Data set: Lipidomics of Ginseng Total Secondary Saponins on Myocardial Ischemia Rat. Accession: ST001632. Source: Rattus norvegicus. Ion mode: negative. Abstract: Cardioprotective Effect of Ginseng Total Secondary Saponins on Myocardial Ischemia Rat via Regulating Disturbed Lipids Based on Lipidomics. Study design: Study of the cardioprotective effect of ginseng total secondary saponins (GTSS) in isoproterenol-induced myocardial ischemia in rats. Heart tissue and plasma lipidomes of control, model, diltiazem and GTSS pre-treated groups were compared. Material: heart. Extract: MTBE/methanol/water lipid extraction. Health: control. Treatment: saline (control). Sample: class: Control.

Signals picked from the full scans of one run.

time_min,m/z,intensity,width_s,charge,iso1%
3.31,740.493,4.8e3,7,-,-
3.31,713.474,4.4e3,4,-,-
3.42,853.577,4.6e3,8,1,55
3.42,826.558,4.3e3,8,-,-
3.50,949.673,8.8e3,5,1,54
3.82,867.294,7.8e3,5,-,-
4.11,740.493,2.2e3,13,-,-
4.88,837.591,2.4e3,58,-,-
5.26,713.474,1.7e3,19,-,-
5.35,826.559,1.2e3,13,-,-
5.37,740.493,1.7e3,4,-,-
5.39,853.578,1.8e3,25,-,-
5.72,842.247,3.0e3,16,-,-
5.79,843.252,1.8e3,4,-,-
5.88,949.672,2.5e3,22,-,-
5.97,810.221,2.6e3,21,-,-
6.16,724.507,1.3e3,14,-,-
6.17,764.179,1.7e3,8,-,-
6.19,713.474,1.8e3,28,-,-
6.41,766.195,1.8e3,15,-,-
6.65,889.394,5.8e3,7,-,-
6.65,927.434,3.2e3,4,-,-
6.65,830.570,2.8e3,5,-,-
6.68,683.258,1.2e4,10,1,32
6.74,625.255,5.5e3,17,-,-
6.77,766.195,1.8e3,13,-,-
6.77,601.205,1.3e3,12,-,-
6.79,827.200,1.7e3,14,-,-
6.79,623.225,1.5e3,10,-,-
6.81,601.245,8.2e3,26,1,31
6.81,601.231,3.3e3,13,-,-
6.83,921.400,7.7e3,8,1,43
6.83,692.228,3.9e3,23,-,-
6.85,759.212,4.2e3,26,-,-
6.85,627.252,2.1e3,12,-,-
6.88,691.225,1.2e4,25,-,-
6.88,604.264,2.0e3,9,-,-
6.88,601.216,1.7e3,17,-,-
6.88,601.280,1.6e3,25,-,-
6.90,805.410,3.1e3,23,-,-
6.90,760.216,2.3e3,8,-,-
6.90,602.248,1.9e3,11,-,-
6.90,601.222,9.7e2,23,-,-
6.90,623.213,8.2e2,8,-,-
6.92,601.231,2.8e3,8,-,-
6.92,601.198,9.9e2,14,-,-
6.94,654.303,7.5e3,5,-,-
6.94,601.175,1.4e3,16,-,-
6.96,736.287,4.0e3,7,-,-
6.96,685.208,2.0e3,14,-,-
6.96,601.290,1.2e3,5,-,-
6.99,512.300,7.8e3,5,-,-
6.99,587.240,5.0e3,17,-,-
7.01,734.169,2.1e3,21,-,-
7.03,566.251,1.1e4,5,-,-
7.03,904.576,3.1e3,11,-,-
7.05,562.316,1.3e4,8,1,23
7.05,630.303,3.6e3,7,-,-
7.07,522.263,6.7e3,4,-,-
7.07,731.264,6.4e3,4,-,-
7.08,905.472,5.9e3,4,-,-
7.10,949.672,3.1e3,13,-,-
7.12,951.453,6.4e3,4,-,-
7.12,539.319,6.2e3,5,-,-
7.12,874.596,3.0e3,4,-,-
7.12,1112.609,2.3e3,4,-,-
7.12,474.263,2.1e3,5,-,-
7.14,823.252,5.0e3,9,-,-
7.14,677.247,4.1e3,5,-,-
7.14,645.285,3.7e3,5,-,-
7.14,704.266,3.6e3,5,-,-
7.14,749.246,2.6e3,4,-,-
7.16,966.663,4.6e3,15,1,54
7.16,663.296,2.2e3,5,-,-
7.16,651.269,1.0e3,11,-,-
7.18,636.255,4.6e3,5,-,-
7.18,939.644,2.9e3,22,-,-
7.18,542.250,2.7e3,7,-,-
7.19,520.269,1.1e4,7,-,-
7.19,590.251,8.9e3,4,-,-
7.19,658.238,5.8e3,4,-,-
7.19,918.496,3.7e3,7,-,-
7.19,569.262,3.0e3,5,-,-
7.19,603.261,2.4e3,16,-,-
7.19,838.593,1.2e3,5,-,-
7.21,566.251,6.9e3,9,1,27
7.21,714.477,5.5e3,25,-,-
7.21,791.491,4.7e3,9,-,-
7.21,715.471,4.0e3,12,-,-
7.23,612.255,4.0e3,4,-,-
7.23,634.237,3.8e3,7,-,-
7.23,805.411,3.2e3,9,-,-
7.23,742.500,2.1e3,8,-,-
7.27,663.277,9.3e3,7,-,-
7.27,731.264,4.8e3,3,-,-
7.27,603.270,3.1e3,4,-,-
7.27,627.271,1.5e3,8,-,-
7.29,1031.708,1.0e4,5,1,57
7.29,1144.793,4.9e3,4,-,-
7.30,606.303,8.2e3,9,-,-
7.30,756.267,3.4e3,5,-,-
7.30,619.265,2.3e3,4,-,-
7.32,526.316,4.0e3,5,-,-
7.32,1103.725,2.4e3,11,-,-
7.32,989.645,1.4e3,8,-,-
7.34,804.486,1.0e4,5,1,45
7.34,645.305,8.3e3,5,-,-
7.34,953.449,6.3e3,5,-,-
7.34,872.475,4.1e3,4,-,-
7.34,880.445,3.2e3,7,-,-
7.34,663.291,1.3e3,7,-,-
7.36,913.433,6.3e3,5,-,-
7.36,713.314,4.5e3,7,-,-
7.36,603.271,4.0e3,12,-,-
7.36,520.269,3.8e3,4,-,-
7.38,555.273,6.6e3,4,-,-
7.38,762.440,3.5e3,4,-,-
7.39,575.261,9.8e3,4,-,-
7.39,450.263,2.8e3,4,-,-
7.39,856.444,2.4e3,4,-,-
7.41,674.184,2.6e3,7,-,-
7.43,748.305,1.2e4,4,-,-
7.43,916.560,7.6e3,4,-,-
7.43,1026.608,6.6e3,4,-,-
7.43,827.562,6.2e3,5,-,-
7.43,571.288,4.0e3,7,-,-
7.45,700.305,1.2e4,6,-,-
7.45,552.309,1.0e4,4,-,-
7.45,602.301,5.0e3,4,-,-
7.45,554.302,4.0e3,5,-,-
7.45,622.289,2.6e3,5,-,-
7.47,1199.652,1.1e4,6,-,-
7.47,581.320,8.2e3,6,-,-
7.47,1152.653,8.2e3,4,-,-
7.47,854.501,5.9e3,8,-,-
7.47,570.283,5.8e3,5,-,-
7.47,1131.619,5.0e3,4,-,-
7.48,596.298,5.0e3,6,-,-
7.48,1084.626,3.4e3,4,-,-
7.50,621.303,9.3e3,6,-,-
7.50,578.301,8.1e3,4,-,-
7.50,1043.575,6.5e3,6,-,-
7.50,605.319,5.9e3,6,-,-
7.52,996.612,5.3e3,6,-,-
7.52,525.269,5.2e3,7,-,-
7.53,524.204,3.3e3,4,-,-
7.53,587.984,2.5e3,5,-,-
7.55,533.804,7.5e3,4,-,-
7.57,524.781,1.2e4,5,-,-
7.57,1032.557,5.4e3,6,-,-
7.57,1050.608,2.5e3,9,-,-
7.58,615.270,1.3e4,4,-,-
7.58,544.265,8.8e3,4,-,-
7.60,512.781,1.1e4,7,2,58
7.60,573.330,9.4e3,5,-,-
7.62,1008.555,1.0e4,4,-,-
7.66,1087.597,1.1e4,6,1,61
7.68,521.804,6.7e3,5,2,44
7.70,1111.597,1.3e4,6,1,65
7.70,1071.544,1.1e4,5,1,68
7.70,524.292,7.7e3,6,1,33
7.70,794.463,6.0e3,8,-,-
7.70,524.217,3.2e3,4,-,-
7.70,524.207,2.8e3,4,-,-
7.70,524.352,2.4e3,7,-,-
7.70,524.409,1.8e3,4,-,-
7.71,1135.597,7.6e3,4,-,-
7.71,1084.767,7.2e3,8,1,74
7.71,524.330,2.8e3,9,-,-
7.71,524.365,2.0e3,6,-,-
7.73,1003.684,3.3e3,6,-,-
7.73,524.192,1.9e3,5,-,-
7.75,570.283,5.5e3,7,-,-
7.75,501.291,2.5e3,4,-,-
7.76,621.303,9.7e3,5,-,-
7.76,1083.567,7.0e3,4,-,-
7.80,563.273,5.0e3,7,-,-
7.81,534.282,9.1e3,4,-,-
7.81,1059.566,8.9e3,4,-,-
7.81,636.251,8.5e3,8,-,-
7.81,1004.583,8.5e3,4,-,-
7.83,1052.580,9.0e3,9,-,-
7.85,563.238,1.1e4,5,-,-
7.85,1063.596,1.0e4,4,1,73
7.85,971.610,7.7e3,5,1,50
7.85,1020.536,5.4e3,4,-,-
7.86,676.304,7.1e3,5,-,-
7.86,1046.628,5.9e3,10,-,-
7.88,821.442,7.0e3,3,-,-
7.88,802.468,3.6e3,5,-,-
7.88,661.274,3.6e3,15,-,-
7.88,967.511,3.0e3,4,-,-
7.88,1116.730,1.2e3,4,-,-
7.90,651.374,8.4e3,5,-,-
7.90,795.424,8.3e3,4,1,35
7.90,870.532,6.1e3,4,-,-
7.90,658.332,6.1e3,4,-,-
7.90,1016.599,6.0e3,5,-,-
7.90,647.319,5.3e3,4,-,-
7.90,850.469,5.2e3,5,-,-
7.90,970.518,4.2e3,4,-,-
7.90,994.518,3.4e3,5,1,47
7.90,1034.570,2.5e3,11,-,-
7.90,665.290,2.3e3,6,-,-
7.92,819.424,6.1e3,4,-,-
7.92,522.283,5.2e3,3,-,-
7.92,941.492,5.1e3,3,-,-
7.92,682.332,5.0e3,6,-,-
7.92,917.492,3.0e3,4,-,-
7.92,603.269,1.9e3,7,-,-
7.93,900.536,1.1e4,5,1,34
7.93,778.469,1.1e4,5,1,34
7.93,924.536,1.0e4,6,1,45
7.93,931.530,7.2e3,5,-,-
7.93,809.463,5.8e3,5,-,-
7.93,955.531,5.4e3,5,-,-
7.93,583.226,5.0e3,6,-,-
7.93,607.225,3.2e3,5,-,-
7.93,946.517,3.0e3,5,-,-
7.93,1021.537,2.1e3,10,-,-
7.95,520.265,7.7e3,4,-,-
7.95,588.253,3.1e3,3,-,-
7.97,979.578,1.2e4,4,1,49
7.97,551.259,1.1e4,7,-,-
7.97,1010.571,7.2e3,9,1,59
7.97,526.275,4.7e3,4,-,-
7.99,662.268,7.5e3,5,-,-
7.99,570.280,6.3e3,5,1,35
7.99,597.281,8.3e2,6,-,-
8.01,577.275,9.8e3,5,-,-
8.01,828.553,7.7e3,6,-,-
8.01,1036.589,5.8e3,4,-,-
8.01,623.236,2.6e3,8,-,-
8.01,949.671,2.1e3,9,-,-
8.02,714.476,8.0e3,28,-,-
8.02,997.627,7.7e3,12,-,-
8.02,996.614,6.7e3,8,-,-
8.02,978.605,5.3e3,9,1,58
8.02,1090.616,4.2e3,5,-,-
8.02,584.298,4.0e3,5,-,-
8.02,888.504,2.0e3,5,-,-
8.04,744.292,5.6e3,9,-,-
8.04,1019.610,5.3e3,8,1,75
8.04,625.307,3.6e3,6,-,-
8.04,910.558,2.4e3,6,-,-
8.04,584.338,2.3e3,15,-,-
8.04,540.552,1.1e3,4,-,-
8.06,557.320,1.1e4,10,1,25
8.06,1109.678,7.9e3,5,-,-
8.06,530.302,7.2e3,8,-,-
8.06,837.590,7.1e3,26,-,-
8.06,517.832,5.8e3,5,-,-
8.06,1171.640,5.4e3,5,-,-
8.06,1052.651,4.8e3,5,-,-
8.06,1085.678,4.7e3,6,1,60
8.06,541.350,3.7e3,5,-,-
8.06,540.562,1.6e3,5,-,-
8.06,540.042,1.3e3,5,-,-
8.06,540.765,1.2e3,5,-,-
8.08,670.288,5.0e3,7,-,-
8.08,624.292,3.2e3,7,-,-
8.08,532.299,3.1e3,6,-,-
8.10,998.629,4.1e3,11,-,-
8.10,598.289,3.6e3,9,-,-
8.10,584.356,3.3e3,5,-,-
8.11,1089.614,9.2e3,4,-,-
8.11,526.284,6.9e3,7,-,-
8.13,1015.597,9.5e3,5,1,41
8.13,583.335,8.5e3,8,-,-
8.13,567.364,2.3e3,8,-,-
8.15,702.320,1.0e4,19,1,42
8.15,1001.560,8.0e3,4,1,51
8.15,1053.594,6.7e3,4,1,35
8.15,497.267,6.6e3,6,-,-
8.15,1115.628,5.1e3,5,1,47
8.15,528.301,4.0e3,5,-,-
8.17,828.553,8.1e3,19,-,-
8.17,572.298,7.9e3,6,-,-
8.17,955.579,6.8e3,4,-,-
8.17,1155.680,5.3e3,5,-,-
8.17,1109.601,4.2e3,8,-,-
8.17,566.422,2.3e3,6,-,-
8.17,1087.664,2.3e3,8,-,-
8.17,566.281,2.2e3,7,-,-
8.17,566.431,1.7e3,6,-,-
8.17,634.307,1.4e3,5,-,-
8.18,506.325,1.2e4,8,1,32
8.18,640.360,5.1e3,5,-,-
8.18,585.304,4.8e3,9,-,-
8.18,636.339,4.0e3,8,-,-
8.18,858.552,3.7e3,5,-,-
8.18,792.494,2.8e3,6,-,-
8.18,610.352,2.4e3,8,-,-
8.20,588.252,1.1e4,10,1,28
8.20,953.562,6.9e3,9,1,66
8.20,1015.709,4.6e3,6,-,-
8.20,962.573,4.5e3,7,-,-
8.20,1030.636,4.3e3,4,-,-
8.20,1128.794,4.2e3,4,1,61
8.20,977.561,2.6e3,5,-,-
8.22,715.469,7.3e3,27,1,42
8.22,577.275,5.9e3,7,-,-
8.22,828.569,2.4e3,38,-,-
8.24,1067.629,3.7e3,15,-,-
8.24,939.641,3.5e3,23,-,-
8.24,742.498,2.8e3,11,-,-
8.25,1005.595,1.1e4,5,1,60
8.25,614.268,6.9e3,7,-,-
8.25,966.661,5.3e3,15,-,-
8.25,1003.579,3.2e3,4,-,-
8.25,682.256,3.1e3,4,-,-
8.25,818.500,2.3e3,4,-,-
8.27,827.561,1.0e4,22,-,-
8.27,662.268,4.2e3,12,-,-
8.27,1027.577,4.0e3,5,-,-
8.27,829.558,3.3e3,19,-,-
8.29,924.535,7.9e3,8,1,48
8.29,876.537,7.1e3,5,1,41
8.31,994.615,1.1e4,4,1,44
8.31,950.553,1.0e4,4,1,55
8.31,918.584,4.5e3,7,-,-
8.33,684.349,8.3e3,5,-,-
8.33,1101.757,7.5e3,7,1,48
8.33,559.226,4.9e3,5,-,-
8.33,627.213,3.4e3,5,-,-
8.33,1007.595,1.6e3,9,-,-
8.35,567.364,1.3e3,7,-,-
8.35,566.226,1.2e3,7,-,-
8.36,566.326,8.7e3,7,1,30
8.36,1155.682,3.4e3,7,-,-
8.36,566.398,2.0e3,7,-,-
8.38,974.550,5.3e3,5,-,-
8.38,1001.647,4.8e3,8,-,-
8.38,902.579,1.8e3,7,-,-
8.38,528.270,1.6e3,8,-,-
8.38,567.379,9.9e2,8,-,-
8.40,1079.606,7.9e3,4,-,-
8.40,1117.644,6.5e3,4,-,-
8.40,478.286,6.4e3,12,-,-
8.40,613.286,3.9e3,5,-,-
8.40,572.315,3.8e3,5,-,-
8.40,1068.633,2.3e3,15,-,-
8.40,940.645,1.6e3,10,-,-
8.40,1017.660,1.4e3,9,-,-
8.42,500.278,9.7e3,12,-,-
8.42,552.309,8.4e3,8,1,42
8.42,860.547,8.4e3,9,1,53
8.42,497.267,7.5e3,8,-,-
8.44,526.351,9.0e3,7,-,-
8.44,890.498,5.7e3,9,-,-
8.44,1025.658,3.8e3,4,-,-
8.44,660.348,3.4e3,5,-,-
8.44,525.281,3.1e3,7,-,-
8.45,979.577,1.1e4,7,1,54
8.45,600.323,5.2e3,7,-,-
8.45,763.458,4.2e3,8,-,-
8.45,701.387,3.2e3,4,-,-
8.45,536.251,2.2e3,8,-,-
8.47,840.483,1.2e4,7,1,49
8.47,614.268,1.1e4,9,1,26
8.47,915.585,5.9e3,4,-,-
8.47,679.406,5.5e3,5,-,-
8.47,682.255,4.3e3,9,-,-
8.47,1047.564,4.2e3,4,-,-
8.47,563.271,2.9e3,5,-,-
8.47,908.470,2.4e3,4,-,-
8.47,541.289,1.6e3,8,-,-
8.49,436.283,5.3e3,5,-,-
8.49,566.335,3.8e3,5,-,-
8.49,425.258,3.0e3,3,-,-
8.53,504.310,5.0e3,5,-,-
8.55,449.267,9.0e3,5,-,-
8.55,469.284,4.8e3,5,-,-
8.55,732.272,3.4e3,7,1,50
8.56,664.284,1.1e4,7,1,28
8.56,528.302,1.1e4,5,-,-
8.56,1079.611,4.4e3,4,-,-
8.56,613.287,2.1e3,4,-,-
8.58,978.586,1.2e4,5,1,54
8.58,1037.659,5.0e3,4,-,-
8.58,513.311,4.8e3,5,-,-
8.58,586.315,3.7e3,3,-,-
8.58,1000.567,3.4e3,8,-,-
8.58,586.246,1.9e3,5,-,-
8.60,622.334,1.1e4,8,1,33
8.60,899.543,6.6e3,5,-,-
8.60,557.337,5.9e3,5,-,-
8.60,958.617,4.3e3,9,-,-
8.60,928.569,3.9e3,7,-,-
8.62,601.363,4.2e3,7,-,-
8.62,660.349,3.0e3,7,-,-
8.65,1049.597,7.7e3,4,1,57
8.65,502.271,3.6e3,4,-,-
8.65,849.565,1.7e3,15,-,-
8.67,803.283,5.8e3,7,1,37
8.67,1199.651,5.1e3,3,-,-
8.67,949.672,3.5e3,8,-,-
8.67,904.575,3.4e3,9,1,72
8.67,554.326,3.4e3,5,-,-
8.67,871.270,2.9e3,5,-,-
